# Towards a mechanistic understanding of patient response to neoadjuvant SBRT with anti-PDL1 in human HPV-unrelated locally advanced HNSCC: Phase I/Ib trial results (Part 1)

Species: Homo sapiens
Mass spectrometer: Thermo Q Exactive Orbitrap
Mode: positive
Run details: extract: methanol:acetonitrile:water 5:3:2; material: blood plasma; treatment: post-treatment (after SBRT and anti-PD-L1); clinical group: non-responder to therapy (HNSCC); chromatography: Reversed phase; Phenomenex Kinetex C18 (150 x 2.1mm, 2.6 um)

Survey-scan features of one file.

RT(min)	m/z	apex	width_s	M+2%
0.20	118.034	2.0e4	8	-
0.20	186.112	1.9e4	9	-
0.20	85.085	1.7e4	6	-
0.21	241.179	1.8e4	6	-
0.25	100.012	2.2e4	3	-
0.25	215.164	2.1e4	9	-
0.25	595.135	1.9e4	3	-
0.26	288.003	1.9e4	4	-
0.26	447.099	1.9e4	4	-
0.26	138.995	1.9e4	7	-
0.28	129.055	1.2e5	2	-
0.28	539.145	1.8e4	6	-
0.28	121.040	2.4e4	22	-
0.28	217.105	2.3e4	12	-
0.28	165.983	2.1e4	5	-
0.28	196.097	2.0e4	3	-
0.29	111.541	2.1e4	6	-
0.30	125.038	2.1e4	4	-
0.30	164.067	2.1e4	5	-
0.30	150.055	1.9e4	4	-
0.30	72.938	1.9e4	5	-
0.30	182.058	1.9e4	3	-
0.30	185.081	1.8e4	7	-
0.30	187.071	1.8e4	7	-
0.30	267.268	1.7e4	3	-
0.30	80.025	2.1e4	6	-
0.30	100.012	1.9e4	3	-
0.32	595.135	1.9e4	2	-
0.33	117.074	1.6e4	4	-
0.34	133.049	2.1e4	13	-
0.34	269.247	2.4e4	9	-
0.34	201.148	2.3e4	25	-
0.34	130.017	2.1e4	5	-
0.34	269.107	2.1e4	5	-
0.34	188.092	1.9e4	8	-
0.34	266.138	1.8e4	2	-
0.34	130.159	1.8e4	3	-
0.35	129.055	1.3e5	11	-
0.35	253.216	2.2e4	27	-
0.35	331.284	2.1e4	10	-
0.35	196.097	1.9e4	3	-
0.35	163.075	1.6e4	4	-
0.36	150.091	2.3e4	13	-
0.36	193.122	2.2e4	17	-
0.36	344.013	2.2e4	5	-
0.36	174.991	2.0e4	3	-
0.36	113.108	1.9e4	2	-
0.36	182.962	1.8e4	4	-
0.37	217.105	2.2e4	2	-
0.37	213.983	1.9e4	5	-
0.37	80.027	1.8e4	3	-
0.38	167.977	2.1e4	17	-
0.39	88.113	2.4e4	3	-
0.39	164.067	2.4e4	5	-
0.39	85.048	2.2e4	3	-
0.39	145.040	2.0e4	8	-
0.39	182.058	1.9e4	4	-
0.39	150.055	1.9e4	11	-
0.39	447.099	1.9e4	4	-
0.39	111.541	2.5e4	7	-
0.39	133.049	2.3e4	8	-
0.40	156.984	2.5e4	8	-
0.40	224.128	2.4e4	25	-
0.40	190.107	2.1e4	2	-
0.40	70.041	1.9e4	7	-
0.40	186.112	1.8e4	5	-
0.41	359.028	2.3e4	8	-
0.41	204.967	2.1e4	6	-
0.41	139.039	1.6e4	2	-
0.42	103.087	2.5e4	12	-
0.42	109.522	1.9e4	3	-
0.44	196.097	2.0e4	8	-
0.44	85.085	1.8e4	7	-
0.44	411.093	3.1e4	19	-
0.44	179.106	2.5e4	8	-
0.44	406.138	2.4e4	6	-
0.44	281.247	2.0e4	5	-
0.44	119.086	2.0e4	5	-
0.44	436.166	2.0e4	3	-
0.44	128.045	1.8e4	5	-
0.44	100.012	1.8e4	8	-
0.45	168.055	2.4e4	13	-
0.45	183.086	2.3e4	4	-
0.45	269.107	2.0e4	6	-
0.45	113.108	1.9e4	6	-
0.45	152.082	1.7e4	4	-
0.46	613.162	1.9e4	4	-
0.49	169.035	1.9e4	9	-
0.49	466.128	1.9e4	3	-
0.49	225.148	1.6e4	4	-
0.49	189.959	2.7e4	27	-
0.49	436.166	2.5e4	3	-
0.49	227.022	2.3e4	6	-
0.49	88.113	2.2e4	3	-
0.49	217.105	2.1e4	3	-
0.49	163.075	1.7e4	6	-
0.52	129.055	1.3e5	6	-
0.52	118.033	2.5e4	11	-
0.52	163.112	2.5e4	3	-
0.52	230.982	2.1e4	2	-
0.52	116.972	2.0e4	9	-
0.54	74.032	1.3e5	3	-
0.55	115.029	2.1e5	2	-
0.55	106.024	1.2e5	2	-
0.55	144.992	8.2e4	1	-
0.55	103.521	6.8e4	2	-
0.55	74.034	3.0e5	3	-
0.55	214.917	2.9e5	1	-
0.55	114.559	2.8e5	3	-
0.55	216.018	2.7e5	2	-
0.55	273.954	2.6e5	1	-
0.55	156.984	2.5e5	2	-
0.55	174.991	2.5e5	2	-
0.55	299.970	2.3e5	2	-
0.55	302.003	2.1e5	2	-
0.55	283.992	1.9e5	2	-
0.55	126.536	1.9e5	2	-
0.55	211.039	1.8e5	2	-
0.55	160.524	1.8e5	2	-
0.55	188.023	1.7e5	2	-
0.55	133.968	1.6e5	2	-
0.55	161.014	1.6e5	2	-
0.55	369.924	1.6e5	1	-
0.55	260.977	1.5e5	2	-
0.55	250.938	1.5e5	1	-
0.55	325.019	1.5e5	2	-
0.55	193.002	1.4e5	2	-
0.55	170.012	1.4e5	2	-
0.55	107.031	1.4e5	1	-
0.55	270.964	1.3e5	2	-
0.55	276.954	1.3e5	2	-
0.55	186.018	1.3e5	2	-
0.55	247.948	1.3e5	2	-
0.55	177.007	1.2e5	2	-
0.55	119.988	1.1e5	2	-
0.55	245.915	1.0e5	1	-
0.55	149.016	1.0e5	2	-
0.55	157.005	9.3e4	2	-
0.55	155.013	9.3e4	2	-
0.55	115.958	9.2e4	2	-
0.55	81.018	7.8e4	3	-
0.55	163.002	7.6e4	2	-
0.55	278.987	7.5e4	2	-
0.55	229.938	7.2e4	2	-
0.55	243.053	7.2e4	2	-
0.55	169.529	7.1e4	2	-
0.55	288.051	6.8e4	1	-
0.55	193.028	6.8e4	1	-
0.55	140.010	6.5e4	2	-
0.55	198.011	5.9e4	2	-
0.55	140.002	4.8e4	2	-
0.56	195.061	2.7e5	2	-
0.56	103.051	2.6e5	4	-
0.56	200.040	2.6e5	2	-
0.56	223.989	2.4e5	3	-
0.56	86.993	2.1e5	3	-
0.56	184.030	1.9e5	2	-
0.56	286.025	1.8e5	2	-
0.56	177.051	1.6e5	2	-
0.56	99.045	1.5e5	3	-
0.56	177.024	1.5e5	2	-
0.56	68.983	1.5e5	3	-
0.56	159.014	1.4e5	2	-
0.56	156.014	1.4e5	3	-
0.56	172.045	1.3e5	2	-
0.56	165.051	1.1e5	2	-
0.56	136.001	1.1e5	2	-
0.56	268.015	9.5e4	2	-
0.56	231.971	8.6e4	2	-
0.56	65.012	8.2e4	2	-
0.56	98.035	7.9e4	2	-
0.56	142.034	6.8e4	2	-
0.56	103.548	5.7e4	2	-
0.56	225.986	5.6e4	2	-
0.56	72.029	3.0e5	4	-
0.56	142.052	2.7e5	3	-
0.56	117.991	1.9e5	2	-
0.56	119.036	1.7e5	3	-
0.56	107.040	1.6e5	2	-
0.56	170.041	1.3e5	3	-
0.56	218.984	1.2e5	3	-
0.56	254.986	1.2e5	2	-
0.56	118.548	1.2e5	2	-
0.56	92.542	9.7e4	2	-
0.56	161.029	9.6e4	2	-
0.56	85.029	9.2e4	1	-
0.56	137.987	8.5e4	6	-
0.56	157.046	7.5e4	2	-
0.56	309.041	6.8e4	1	-
0.56	92.042	6.4e4	1	-
0.57	180.996	1.7e5	1	-
0.57	80.035	1.4e5	3	-
0.57	310.953	8.2e4	2	-
0.57	66.020	6.4e4	1	-
0.57	107.001	6.0e4	2	-
0.57	197.041	5.7e4	2	-
0.57	105.004	2.7e5	3	-
0.57	80.949	1.4e5	1	-
0.57	215.087	1.1e5	1	-
0.57	248.983	8.0e4	1	-
0.58	318.937	2.8e5	1	-
0.58	234.961	2.7e5	3	-
0.58	71.530	2.6e5	3	-
0.58	264.961	2.1e5	2	-
0.58	291.976	1.6e5	2	-
0.58	115.087	1.3e5	3	-
0.58	101.053	9.7e4	3	-
0.58	238.000	8.9e4	3	-
0.58	155.079	8.7e4	3	-
0.58	196.973	8.4e4	3	-
0.58	89.546	7.5e4	3	-
0.58	476.906	3.1e5	1	-
0.58	307.954	3.1e5	2	-
0.58	538.876	2.7e5	2	-
0.58	166.064	2.6e5	3	-
0.58	95.048	2.6e5	3	-
0.58	501.086	2.5e5	4	-
0.58	83.015	2.4e5	3	-
0.58	290.916	2.3e5	2	-
0.58	84.012	2.3e5	1	-
0.58	544.894	2.1e5	1	-
0.58	120.033	2.1e5	4	-
0.58	83.037	2.0e5	4	-
0.58	84.038	1.9e5	3	-
0.58	110.072	1.8e5	3	-
0.58	206.954	1.8e5	1	-
0.58	231.065	1.7e5	2	-
0.58	577.103	1.6e5	4	-
0.58	241.964	1.6e5	3	-
0.58	177.996	1.5e5	2	-
0.58	332.948	1.4e5	1	-
0.58	650.124	1.4e5	4	-
0.58	651.121	1.2e5	4	-
0.58	240.967	1.2e5	3	-
0.58	152.032	1.0e5	3	-
0.58	146.165	8.8e4	1	-
0.59	129.979	3.2e5	2	-
0.59	696.845	3.1e5	2	-
0.59	284.938	2.6e5	2	-
0.59	758.812	2.2e5	2	-
0.59	109.042	1.9e5	1	-
0.59	369.924	1.7e5	1	-
0.59	684.811	1.6e5	1	-
0.59	832.819	1.3e5	2	-
0.59	894.787	1.3e5	1	-
0.59	90.020	1.2e5	2	-
0.59	723.141	8.7e4	2	-
0.59	346.908	8.6e4	2	-
0.59	171.006	3.2e5	2	-
0.59	638.815	3.2e5	2	-
0.59	774.788	3.0e5	1	-
0.59	91.525	3.0e5	2	-
0.59	88.526	2.9e5	1	-
0.59	690.827	2.6e5	2	-
0.59	147.990	2.4e5	2	-
0.59	412.862	2.3e5	1	-
0.59	548.838	2.2e5	1	-
0.59	171.992	2.2e5	5	-
0.59	72.010	2.0e5	2	-
0.59	101.528	2.0e5	2	-
0.59	616.824	2.0e5	1	-
0.59	113.036	1.8e5	2	-
0.59	300.915	1.8e5	2	-
0.59	910.762	1.7e5	2	-
0.59	411.093	1.2e5	6	-
0.59	106.029	1.2e5	2	-
0.59	80.017	1.0e5	2	-
0.60	322.867	3.2e5	2	-
0.60	252.882	3.1e5	2	-
0.60	608.793	3.1e5	2	-
0.60	880.742	3.0e5	1	-
0.60	676.780	3.0e5	1	-
0.60	812.754	3.0e5	2	-
0.60	858.749	2.6e5	1	-
0.60	932.754	2.4e5	2	-
0.60	842.775	2.2e5	1	-
0.60	168.921	2.1e5	1	-
0.60	458.842	2.0e5	1	-
0.60	576.105	2.0e5	4	-
0.60	67.511	2.0e5	2	-
0.60	189.052	1.9e5	6	-
0.60	916.781	1.9e5	2	-
0.60	764.832	1.9e5	2	-
0.60	404.831	1.7e5	2	-
0.60	790.761	1.6e5	2	-
0.60	826.800	1.5e5	2	-
0.60	261.961	1.5e5	2	-
0.60	900.807	1.3e5	2	-
0.60	292.914	1.3e5	2	-
0.60	578.842	1.2e5	1	-
0.60	633.149	1.2e5	6	-
0.60	224.927	1.2e5	1	-
0.60	526.829	1.2e5	1	-
0.60	503.084	9.4e4	4	-
0.61	207.050	2.7e5	3	-
0.61	649.123	2.4e5	4	-
0.61	427.067	2.4e5	4	-
0.61	948.729	2.0e5	1	-
0.61	799.788	1.8e5	1	-
0.61	177.061	1.8e5	4	-
0.61	257.078	1.7e5	4	-
0.61	485.112	1.5e5	4	-
0.61	216.014	1.5e5	3	-
0.61	793.765	1.4e5	2	-
0.61	692.830	1.3e5	2	-
0.61	301.141	1.3e5	6	-
0.61	325.104	1.2e5	3	-
0.61	317.115	1.2e5	5	-
0.61	757.808	1.0e5	1	-
0.61	702.862	3.3e5	2	-
0.61	970.720	3.2e5	2	-
0.61	922.798	2.4e5	2	-
0.61	770.849	2.2e5	2	-
0.61	844.778	1.9e5	2	-
0.61	700.815	1.8e5	2	-
0.61	559.131	1.7e5	6	-
0.61	785.778	1.5e5	2	-
0.61	353.048	1.4e5	4	-
0.61	193.035	1.2e5	4	-
0.62	776.791	3.0e5	2	-
0.62	564.795	2.5e5	2	-
0.62	860.753	2.4e5	2	-
0.62	178.059	2.1e5	4	-
0.62	904.734	1.9e5	2	-
0.62	185.042	1.8e5	4	-
0.62	126.921	1.8e5	2	-
0.62	302.925	1.8e5	2	-
0.62	188.176	1.7e5	3	-
0.62	928.741	1.7e5	1	-
0.62	784.733	1.5e5	1	-
0.62	972.722	1.2e5	1	-
0.62	337.074	1.1e5	4	-
0.62	79.990	3.2e5	3	-
0.62	708.805	3.1e5	2	-
0.62	646.759	2.8e5	2	-
0.62	166.951	2.6e5	2	-
0.62	170.092	2.6e5	6	-
0.62	161.128	2.3e5	4	-
0.62	165.967	2.2e5	1	-
0.62	197.101	2.1e5	3	-
0.62	271.951	2.0e5	1	-
0.62	189.134	2.0e5	2	-
0.62	716.744	1.8e5	1	-
0.62	852.719	1.7e5	1	-
0.62	648.759	1.6e5	1	-
0.62	278.869	1.5e5	1	-
0.62	798.707	1.4e5	1	-
0.62	105.043	1.2e5	4	-
0.62	84.912	1.1e5	2	-
0.62	745.770	1.1e5	2	-
0.63	284.910	2.1e5	1	-
0.63	256.982	1.8e5	2	-
0.63	255.977	1.1e5	1	-
0.63	180.987	3.0e5	2	-
0.63	254.815	2.3e5	1	-
0.63	148.935	1.7e5	1	-
0.63	332.959	1.4e5	3	-
0.64	240.839	3.1e5	1	-
0.64	220.067	2.6e5	2	-
0.64	177.024	2.3e5	3	-
0.64	328.998	2.3e5	1	-
0.64	192.998	1.9e5	4	-
0.64	165.988	1.9e5	3	-
0.64	209.012	1.6e5	4	-
0.64	170.033	3.2e5	2	-
0.64	198.862	3.1e5	3	-
0.64	230.810	3.0e5	3	-
0.64	288.768	3.0e5	2	-
0.64	179.048	3.0e5	1	-
0.64	272.794	2.9e5	3	-
0.64	192.024	2.9e5	2	-
0.64	156.877	2.7e5	3	-
0.64	394.899	2.7e5	1	-
0.64	155.043	2.7e5	3	-
0.64	214.059	2.5e5	2	-
0.64	263.007	2.4e5	3	-
0.64	392.902	2.3e5	2	-
0.64	322.931	2.2e5	2	-
0.64	376.928	2.1e5	2	-
0.64	378.925	2.0e5	2	-
0.64	286.771	2.0e5	3	-
0.64	185.960	1.9e5	3	-
0.64	270.797	1.9e5	3	-
0.64	304.742	1.8e5	3	-
0.64	169.986	1.7e5	3	-
0.64	207.998	1.6e5	3	-
0.64	274.791	1.5e5	3	-
0.64	170.042	1.1e5	3	-
0.64	346.727	1.0e5	2	-
0.65	117.068	2.3e5	2	-
0.65	276.119	2.3e5	3	-
0.65	143.081	2.2e5	2	-
0.65	134.118	1.7e5	2	-
0.65	334.978	1.7e5	2	-
0.65	186.019	1.6e5	1	-
0.65	299.001	1.6e5	2	-
0.65	145.097	1.4e5	2	-
0.65	155.081	9.9e4	2	-
0.65	231.084	2.9e5	1	-
0.65	121.040	2.9e5	2	-
